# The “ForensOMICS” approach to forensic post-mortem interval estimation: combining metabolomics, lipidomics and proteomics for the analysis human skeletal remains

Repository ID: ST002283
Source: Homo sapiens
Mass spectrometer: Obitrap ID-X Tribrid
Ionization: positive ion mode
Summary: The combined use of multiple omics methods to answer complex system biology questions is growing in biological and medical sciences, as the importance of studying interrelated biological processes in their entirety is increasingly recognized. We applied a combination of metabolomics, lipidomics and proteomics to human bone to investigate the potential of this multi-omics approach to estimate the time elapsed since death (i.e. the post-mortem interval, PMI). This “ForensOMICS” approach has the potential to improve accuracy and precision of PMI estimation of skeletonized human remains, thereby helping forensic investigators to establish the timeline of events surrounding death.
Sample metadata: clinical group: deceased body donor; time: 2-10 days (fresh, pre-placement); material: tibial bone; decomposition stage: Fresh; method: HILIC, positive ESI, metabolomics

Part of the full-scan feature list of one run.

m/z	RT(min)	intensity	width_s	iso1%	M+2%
555.8532	6.53	1.1e5	5	-	-
401.2612	6.53	1.1e5	19	-	-
640.4019	6.53	1.0e5	25	-	-
134.0707	6.53	8.8e4	6	-	-
907.5599	6.53	8.5e4	16	-	-
496.4192	6.53	7.3e4	4	-	-
572.9313	6.53	6.7e4	3	-	-
864.5355	6.53	5.5e4	17	-	-
902.6251	6.53	5.3e4	8	-	-
844.5845	6.53	5.3e4	11	-	-
498.2658	6.53	4.9e4	5	-	-
423.7759	6.53	4.7e4	18	-	-
537.1916	6.55	5.7e4	9	-	-
229.1538	6.56	1.4e5	7	-	-
240.1009	6.57	7.4e4	7	-	-
908.0617	6.57	6.8e4	13	-	-
440.2128	6.57	5.2e4	9	-	-
130.0605	6.57	6.6e4	5	-	-
467.8017	6.57	6.3e4	31	-	-
298.1386	6.57	4.9e4	11	-	-
754.4722	6.58	8.5e4	25	-	-
886.0491	6.58	7.1e4	26	-	-
258.1802	6.58	4.7e4	10	-	-
626.0612	6.59	1.3e5	23	-	-
156.0761	6.59	8.0e4	5	-	-
298.1133	6.59	6.8e4	3	-	-
646.9687	6.59	6.6e4	6	-	-
414.3205	6.59	5.3e4	20	-	-
328.1961	6.59	5.3e4	7	-	-
146.1203	6.60	1.3e5	6	-	-
494.3179	6.60	7.6e4	33	-	-
669.7530	6.60	6.8e4	8	-	-
568.0282	6.60	5.4e4	6	-	-
479.3082	6.61	1.6e5	9	-	-
863.5337	6.61	1.1e5	29	-	-
640.7367	6.61	1.0e5	22	74	-
386.2028	6.62	7.0e4	6	-	-
665.4173	6.63	2.9e5	44	-	-
688.4330	6.63	8.5e4	33	-	-
522.9994	6.64	3.2e5	30	-	-
537.6748	6.64	2.9e5	37	-	-
493.6491	6.64	2.7e5	8	-	-
577.3648	6.64	2.1e5	25	-	-
134.1170	6.64	2.0e5	4	-	-
300.2007	6.64	1.1e5	48	-	-
192.1376	6.64	1.1e5	48	-	-
511.3259	6.64	1.1e5	25	-	-
477.3087	6.64	1.1e5	43	-	-
843.5801	6.64	9.9e4	5	-	-
655.0777	6.64	8.6e4	21	-	-
626.3954	6.64	7.9e4	6	-	-
102.1273	6.64	7.2e4	46	-	-
512.4140	6.64	6.1e4	17	-	-
254.0528	6.64	5.8e4	6	-	-
430.2636	6.64	5.3e4	13	-	-
951.5866	6.64	5.3e4	10	-	-
504.3366	6.64	5.2e4	9	-	-
408.3676	6.64	5.0e4	17	-	-
402.2329	6.64	4.9e4	16	-	-
392.3730	6.64	4.7e4	5	-	-
731.4561	6.66	2.8e5	11	-	-
581.7007	6.66	2.1e5	31	-	-
171.0758	6.66	9.6e4	6	-	-
189.1226	6.66	9.0e4	5	-	-
114.0545	6.66	6.0e4	6	-	-
713.0078	6.66	5.2e4	8	-	-
314.1812	6.67	2.4e5	5	17	-
261.1548	6.67	1.6e5	5	-	-
538.3436	6.67	1.2e5	26	-	-
198.0867	6.67	6.8e4	6	-	-
142.0493	6.67	6.4e4	5	-	-
670.0875	6.67	5.9e4	13	-	-
673.9965	6.67	4.6e4	5	-	-
104.1065	6.69	3.1e5	3	-	-
140.0813	6.69	1.1e5	6	-	-
433.2827	6.69	1.0e5	55	-	-
666.1293	6.69	5.5e4	7	-	-
519.0410	6.69	5.1e4	6	-	-
684.4282	6.69	5.1e4	7	-	-
946.1504	6.69	4.7e4	18	-	-
173.1278	6.73	2.2e5	3	-	-
120.1014	6.73	1.5e5	4	-	-
179.1172	6.73	1.4e5	7	-	-
127.0974	6.73	1.0e5	5	-	-
371.2270	6.73	7.5e4	45	-	-
178.1219	6.73	6.8e4	11	-	-
124.0864	6.73	6.6e4	68	-	-
302.1814	6.73	6.0e4	5	-	-
757.4185	6.73	5.1e4	4	-	-
118.0970	6.74	1.3e5	5	-	-
511.2498	6.74	6.1e4	7	-	-
655.7465	6.74	5.2e4	9	-	-
245.1599	6.76	2.4e5	5	-	-
173.4592	6.76	2.3e5	6	-	-
428.2130	6.76	1.5e5	8	-	-
437.2347	6.76	5.5e4	17	-	-
481.2605	6.76	5.2e4	12	-	-
571.2468	6.77	1.1e5	5	30	-
398.2025	6.77	8.3e4	6	-	-
344.1445	6.77	7.5e4	7	-	-
